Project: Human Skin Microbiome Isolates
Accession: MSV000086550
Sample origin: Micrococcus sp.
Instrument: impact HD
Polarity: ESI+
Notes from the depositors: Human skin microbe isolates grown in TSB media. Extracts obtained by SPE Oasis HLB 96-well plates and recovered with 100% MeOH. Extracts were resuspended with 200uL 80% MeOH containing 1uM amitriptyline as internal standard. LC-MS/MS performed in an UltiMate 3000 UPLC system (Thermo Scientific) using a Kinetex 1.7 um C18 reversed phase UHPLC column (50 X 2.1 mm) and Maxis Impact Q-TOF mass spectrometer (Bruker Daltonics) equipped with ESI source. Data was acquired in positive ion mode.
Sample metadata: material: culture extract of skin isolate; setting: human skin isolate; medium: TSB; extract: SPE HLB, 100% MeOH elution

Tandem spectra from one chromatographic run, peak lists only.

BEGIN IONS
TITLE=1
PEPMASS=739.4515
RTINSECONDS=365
194.986 10
198.956 78
216.966 8
287.183 7
341.260 5
423.179 5
437.190 7
475.240 13
476.243 4
483.244 6
497.225 9
498.222 4
551.508 5
644.011 15
736.467 4
739.452 100
END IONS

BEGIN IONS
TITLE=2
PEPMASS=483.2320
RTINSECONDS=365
142.915 67
481.270 5
483.233 100
END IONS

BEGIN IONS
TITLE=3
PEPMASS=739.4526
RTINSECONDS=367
198.956 83
200.962 4
216.967 17
287.188 5
423.178 5
437.189 7
475.238 9
483.217 3
497.226 10
644.016 7
721.435 4
739.450 100
END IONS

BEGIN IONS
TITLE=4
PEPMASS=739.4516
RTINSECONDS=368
176.974 5
194.985 9
198.956 52
216.968 5
287.185 3
423.181 4
437.187 3
475.240 7
497.224 8
644.011 8
645.020 3
739.452 100
END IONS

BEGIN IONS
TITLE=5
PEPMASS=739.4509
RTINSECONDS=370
194.985 9
198.956 65
216.968 11
287.179 4
299.247 3
475.236 5
497.219 3
552.509 4
644.014 11
739.452 100
END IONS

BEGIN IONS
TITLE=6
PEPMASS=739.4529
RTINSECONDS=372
115.009 4
194.985 10
198.956 70
199.957 4
216.969 8
287.182 5
341.255 3
423.180 4
475.239 8
497.219 9
551.503 3
565.514 4
644.005 8
737.406 3
737.456 3
739.452 100
END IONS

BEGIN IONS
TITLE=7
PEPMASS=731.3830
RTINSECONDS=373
194.984 20
195.067 1
195.988 1
211.062 1
299.250 1
341.256 1
475.238 1
511.192 1
520.298 6
521.302 2
522.302 1
537.483 2
559.459 1
561.441 1
562.453 1
567.250 1
644.008 1
658.317 1
675.315 3
676.318 2
677.327 1
714.380 7
715.378 2
716.383 2
731.383 100
END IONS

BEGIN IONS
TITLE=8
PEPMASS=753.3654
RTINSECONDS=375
198.957 3
579.531 2
751.462 2
753.364 100
END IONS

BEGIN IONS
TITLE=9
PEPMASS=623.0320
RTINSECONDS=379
269.924 5
289.932 8
290.917 5
291.927 6
331.944 12
333.940 5
351.951 9
353.947 4
373.957 4
393.964 23
395.961 5
413.970 15
415.968 16
455.982 21
457.978 7
475.989 22
477.986 37
540.004 100
541.005 10
558.014 34
623.032 91
END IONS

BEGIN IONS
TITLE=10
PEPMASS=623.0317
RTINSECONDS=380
269.924 5
289.932 7
331.944 12
351.951 9
353.948 5
373.957 4
393.963 21
395.964 4
413.971 12
415.967 14
455.982 19
457.979 6
475.989 22
477.985 40
540.004 100
541.007 11
558.014 32
623.031 96
END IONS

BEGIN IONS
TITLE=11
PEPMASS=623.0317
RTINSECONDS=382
289.932 7
290.915 5
329.947 4
331.944 11
351.951 8
353.947 4
373.956 4
393.963 22
413.971 12
415.965 15
455.983 20
457.980 6
475.990 21
477.985 37
540.004 100
541.007 8
558.015 32
623.031 93
END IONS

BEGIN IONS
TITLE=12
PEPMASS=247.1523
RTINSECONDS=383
70.032 8
83.028 11
98.031 5
103.026 5
107.032 12
120.054 30
124.061 100
125.061 7
148.062 17
154.050 12
165.092 12
166.095 5
172.092 9
END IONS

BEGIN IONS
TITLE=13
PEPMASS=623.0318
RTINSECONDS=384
289.931 7
329.951 5
331.945 11
333.942 4
351.951 9
353.947 4
373.956 4
393.964 21
413.971 17
415.965 14
455.982 19
457.979 7
475.990 20
477.985 35
478.985 4
540.004 100
541.006 9
558.014 32
559.018 4
623.032 89
END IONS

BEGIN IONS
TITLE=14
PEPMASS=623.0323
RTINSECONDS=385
289.932 7
329.947 5
331.943 13
351.950 9
373.958 5
393.964 24
395.960 4
413.971 15
415.966 12
455.984 19
457.979 7
475.990 23
477.986 36
478.984 5
540.004 100
541.007 10
558.016 34
623.032 99
END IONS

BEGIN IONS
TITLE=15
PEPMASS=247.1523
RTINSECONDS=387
83.028 6
91.022 6
107.032 8
120.054 13
124.062 100
125.065 9
148.064 31
154.051 11
165.090 5
189.099 4
END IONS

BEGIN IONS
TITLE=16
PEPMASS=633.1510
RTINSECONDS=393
73.015 1
158.942 1
194.980 1
223.047 2
224.053 2
225.041 2
226.030 2
227.026 1
266.991 1
284.996 1
285.995 1
286.996 2
299.052 2
300.048 1
301.050 2
304.020 1
305.004 1
355.066 2
356.064 2
357.060 4
358.062 1
361.019 2
373.090 1
633.150 100
END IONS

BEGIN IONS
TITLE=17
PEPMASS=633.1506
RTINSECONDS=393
73.013 1
194.981 1
223.047 2
224.048 2
225.042 2
226.027 1
267.987 1
283.038 1
284.996 1
285.995 1
286.996 2
299.048 2
300.049 1
301.046 2
302.052 1
355.060 3
356.065 3
357.056 4
358.057 1
359.019 1
359.054 1
360.026 1
361.024 1
371.088 1
372.093 1
373.088 1
631.434 1
633.149 100
END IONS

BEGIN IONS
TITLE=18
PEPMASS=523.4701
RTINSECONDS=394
81.038 9
83.055 5
85.071 19
95.057 25
96.059 6
97.072 7
109.074 27
111.087 9
123.092 10
137.109 15
138.111 5
207.197 6
225.208 4
289.188 6
523.471 100
END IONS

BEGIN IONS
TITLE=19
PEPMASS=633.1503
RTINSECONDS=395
91.027 1
167.034 1
194.984 1
223.047 4
224.047 1
225.046 1
226.030 1
227.024 1
281.037 1
284.996 2
285.999 1
286.993 3
299.049 2
300.051 2
301.048 4
302.046 1
355.060 2
356.060 3
357.060 6
358.056 1
359.021 1
360.021 1
361.016 2
371.089 1
372.097 1
373.090 1
437.185 1
633.150 100
END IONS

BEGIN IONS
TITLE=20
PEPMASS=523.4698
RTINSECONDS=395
81.038 18
85.070 8
86.073 4
95.056 34
97.072 6
109.074 22
110.078 5
111.090 5
123.091 12
137.109 16
151.125 9
207.194 6
225.204 5
521.376 4
523.468 100
END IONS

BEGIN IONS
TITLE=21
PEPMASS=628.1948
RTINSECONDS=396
149.021 13
167.034 9
207.013 7
223.046 63
224.048 10
225.027 29
266.989 8
281.040 14
284.997 52
285.995 12
286.995 8
297.070 13
299.051 38
300.050 16
341.006 6
355.061 100
356.060 31
357.059 21
358.064 5
359.021 21
360.019 6
371.092 21
372.096 7
373.075 5
429.086 8
625.035 11
625.289 5
626.560 6
END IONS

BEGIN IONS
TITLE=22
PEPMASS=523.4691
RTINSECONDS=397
69.037 6
71.053 12
81.037 14
83.055 8
85.069 18
95.056 26
97.074 8
109.073 41
121.073 5
123.091 25
124.101 6
137.108 19
151.124 19
207.196 6
225.208 5
283.251 6
521.305 6
523.469 100
END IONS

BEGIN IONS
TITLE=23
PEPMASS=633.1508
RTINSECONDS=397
223.046 4
224.049 3
225.032 2
227.027 3
285.006 5
286.997 3
299.052 5
300.049 5
355.066 4
356.066 3
357.059 9
361.022 5
633.148 100
END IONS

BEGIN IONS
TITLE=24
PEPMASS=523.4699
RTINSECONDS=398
71.052 9
83.055 15
85.070 8
86.074 6
95.056 32
97.072 9
109.074 39
111.090 10
123.090 20
137.107 18
151.125 6
207.199 6
521.386 6
521.453 6
523.472 100
END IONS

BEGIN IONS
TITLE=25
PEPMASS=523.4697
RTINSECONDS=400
69.036 8
81.039 15
83.055 4
85.070 18
95.056 29
97.074 7
109.073 33
123.015 7
123.091 11
137.109 15
151.125 6
152.126 6
207.194 8
225.206 5
226.207 4
523.470 100
END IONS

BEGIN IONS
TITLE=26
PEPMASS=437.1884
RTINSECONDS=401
303.108 7
326.199 5
437.190 100
END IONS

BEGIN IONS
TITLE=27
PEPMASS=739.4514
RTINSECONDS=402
194.984 11
198.956 56
200.963 3
216.969 13
287.185 7
423.192 3
475.235 7
476.252 2
497.224 5
551.509 4
552.503 3
565.523 2
644.004 4
737.446 5
739.450 100
END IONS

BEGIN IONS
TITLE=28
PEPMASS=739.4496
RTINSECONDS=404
194.983 16
198.956 91
200.960 3
216.968 11
287.184 5
423.184 4
475.237 11
497.222 6
498.217 4
551.507 11
644.005 3
721.457 4
737.446 6
739.451 100
END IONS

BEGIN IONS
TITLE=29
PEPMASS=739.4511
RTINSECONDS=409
97.072 4
109.074 5
176.975 4
194.984 21
197.058 3
198.957 75
216.970 15
245.108 3
287.181 3
341.259 4
423.187 4
475.240 13
497.218 9
551.499 14
565.520 7
566.518 3
665.414 5
737.439 5
739.451 100
END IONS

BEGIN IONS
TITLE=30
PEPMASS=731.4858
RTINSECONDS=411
187.040 9
194.984 100
195.985 2
196.993 3
225.204 2
537.484 18
538.489 7
559.466 7
644.017 2
731.484 16
END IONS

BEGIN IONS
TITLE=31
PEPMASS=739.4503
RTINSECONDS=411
97.070 3
176.977 4
183.129 4
194.983 17
198.956 71
199.961 5
216.969 7
287.182 8
299.248 3
423.181 6
475.236 10
497.223 11
524.501 3
549.487 3
551.498 6
565.504 3
644.015 4
737.339 3
739.450 100
END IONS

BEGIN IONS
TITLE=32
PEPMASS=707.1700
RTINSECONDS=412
115.060 3
116.044 2
194.985 11
223.047 4
224.046 2
284.999 2
286.000 2
299.049 3
299.245 2
343.006 2
355.061 4
356.061 6
357.058 5
358.068 2
359.020 3
361.018 3
373.093 2
405.343 2
406.339 2
423.353 4
431.077 2
509.452 2
510.454 2
537.487 19
538.488 3
704.446 2
705.610 4
707.171 100
END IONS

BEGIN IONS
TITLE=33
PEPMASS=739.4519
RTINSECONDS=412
99.894 6
194.986 11
198.956 70
199.959 3
216.968 13
287.185 8
299.245 3
423.186 6
475.239 9
497.221 5
498.217 3
551.498 8
552.511 4
565.510 3
603.538 6
721.441 3
737.443 5
739.451 100
END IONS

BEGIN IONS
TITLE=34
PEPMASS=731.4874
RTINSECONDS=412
95.055 2
137.107 4
187.039 6
194.984 100
195.987 8
215.018 3
385.244 3
537.487 17
538.487 7
539.489 3
559.469 4
560.469 4
728.596 2
729.453 2
731.483 15
END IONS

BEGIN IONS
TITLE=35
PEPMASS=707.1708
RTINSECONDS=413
115.060 3
194.984 8
195.987 1
223.047 2
225.028 2
227.021 1
284.998 2
299.052 2
300.051 2
301.052 2
355.061 3
356.062 3
357.060 6
358.059 2
359.021 1
360.020 2
361.018 2
373.094 1
405.340 2
423.346 2
431.083 1
510.456 1
523.464 2
537.484 10
538.491 2
704.461 1
705.619 2
707.170 100
END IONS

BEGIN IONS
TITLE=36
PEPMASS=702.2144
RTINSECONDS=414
149.022 14
167.035 11
194.984 87
223.047 40
224.049 9
225.027 22
266.985 8
281.038 19
284.999 39
286.000 9
286.996 7
297.070 12
299.050 60
300.051 13
341.007 12
355.062 100
356.062 38
357.059 26
359.021 52
360.019 21
361.017 14
371.091 26
372.093 12
373.082 9
429.084 32
430.083 16
431.078 10
509.457 14
END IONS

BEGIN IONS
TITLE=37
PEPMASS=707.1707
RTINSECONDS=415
115.059 2
194.984 6
223.047 3
224.049 1
225.040 1
281.035 1
284.997 2
285.997 1
286.998 1
299.052 2
300.051 1
301.048 3
355.063 3
356.064 3
357.060 5
358.057 1
359.017 3
360.018 2
361.019 4
373.087 1
429.084 1
431.082 1
510.460 1
523.472 1
537.486 6
538.488 2
705.619 1
707.170 100
END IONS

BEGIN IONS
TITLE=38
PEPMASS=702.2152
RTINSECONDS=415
167.034 11
194.984 56
223.047 35
224.047 10
225.027 18
266.987 7
281.037 10
284.997 28
285.999 6
286.998 7
297.071 8
299.050 48
300.051 13
301.046 9
341.008 11
355.062 100
356.062 33
357.060 21
358.055 7
359.021 50
360.021 20
361.018 10
371.094 22
372.096 8
373.090 6
429.084 22
430.082 7
509.455 10
END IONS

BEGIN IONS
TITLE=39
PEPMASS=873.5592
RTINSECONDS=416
194.987 3
643.527 1
645.546 1
703.458 1
707.168 1
709.167 1
739.451 1
871.556 1
873.559 100
END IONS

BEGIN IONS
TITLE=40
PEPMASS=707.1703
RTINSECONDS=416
95.057 1
115.058 2
194.985 8
223.047 2
224.050 1
225.038 2
284.996 2
286.994 2
299.052 3
300.053 2
301.049 3
355.061 4
356.062 3
357.060 5
358.059 2
359.018 3
360.023 2
361.020 4
371.096 1
372.092 1
373.092 2
405.340 1
431.084 1
509.451 1
537.485 5
538.488 2
705.613 2
707.170 100
END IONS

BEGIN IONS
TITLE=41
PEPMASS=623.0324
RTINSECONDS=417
269.924 4
289.932 7
290.915 4
291.927 4
331.945 11
351.951 7
353.946 5
393.964 24
395.962 5
413.971 12
415.967 12
455.984 19
457.979 6
475.990 19
477.985 33
478.986 4
540.005 99
541.007 9
558.016 32
623.032 100
END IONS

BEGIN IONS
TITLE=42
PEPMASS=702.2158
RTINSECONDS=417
73.014 6
115.058 8
149.024 5
167.034 4
194.985 100
223.048 22
224.047 7
225.028 7
226.026 4
281.041 8
284.996 16
286.996 4
297.072 5
299.050 25
300.046 5
301.048 5
341.006 6
355.061 48
356.063 17
357.058 9
359.021 22
360.021 8
361.017 5
371.091 13
405.336 4
429.081 13
430.082 8
509.455 16
END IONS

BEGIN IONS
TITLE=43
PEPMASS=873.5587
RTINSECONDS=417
146.031 1
194.986 2
379.275 1
509.462 1
703.455 1
725.443 1
739.446 1
740.447 1
873.560 100
END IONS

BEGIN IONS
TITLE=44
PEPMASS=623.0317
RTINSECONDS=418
269.923 4
287.934 5
289.930 6
290.916 5
291.927 4
331.944 12
351.952 10
353.947 4
393.964 22
413.970 14
415.967 12
455.982 19
457.978 6
475.988 24
477.984 39
540.004 100
541.007 10
558.015 32
623.032 93
END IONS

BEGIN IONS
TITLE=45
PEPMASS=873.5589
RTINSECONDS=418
194.982 2
510.456 1
645.545 1
704.452 1
739.448 1
871.570 1
873.559 100
END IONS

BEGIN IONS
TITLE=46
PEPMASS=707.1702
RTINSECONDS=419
95.057 9
109.073 7
115.059 19
137.111 8
194.984 88
195.987 5
239.220 5
299.248 5
341.262 4
355.061 10
405.342 9
406.321 8
423.354 14
424.350 4
509.451 11
510.456 14
511.460 6
523.470 6
537.484 68
538.489 27
539.497 6
551.324 6
663.463 6
703.461 7
704.447 9
705.463 5
705.614 14
707.169 100
END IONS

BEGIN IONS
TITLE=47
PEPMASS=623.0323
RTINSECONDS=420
125.966 4
287.937 4
289.933 6
290.917 4
291.926 4
331.944 11
351.951 10
353.948 4
373.956 4
393.964 22
395.959 4
413.971 14
415.965 14
455.982 20
457.979 5
475.989 23
477.986 35
478.984 4
540.004 100
541.007 10
558.016 27
623.031 89
END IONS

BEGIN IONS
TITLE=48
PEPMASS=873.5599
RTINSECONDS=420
194.983 2
355.236 1
359.022 1
571.297 1
645.543 1
703.454 1
739.453 1
873.559 100
END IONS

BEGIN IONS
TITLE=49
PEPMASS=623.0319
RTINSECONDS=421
289.932 8
290.915 5
329.949 5
331.944 12
351.951 9
353.947 5
393.965 25
395.962 5
413.970 14
415.967 14
455.983 21
457.977 6
475.989 24
477.984 40
478.981 5
540.004 100
541.008 10
558.015 32
623.032 90
END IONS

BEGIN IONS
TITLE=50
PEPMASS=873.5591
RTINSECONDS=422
194.985 4
437.200 1
645.548 1
646.556 1
703.475 1
704.451 1
739.447 2
873.559 100
END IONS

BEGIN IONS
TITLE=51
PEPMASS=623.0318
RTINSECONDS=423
289.932 7
329.948 5
331.945 14
333.940 5
351.953 8
353.947 6
373.957 5
393.963 26
413.971 16
415.966 15
455.982 22
457.978 8
475.990 23
477.986 39
540.004 100
541.005 12
558.015 35
623.032 100
END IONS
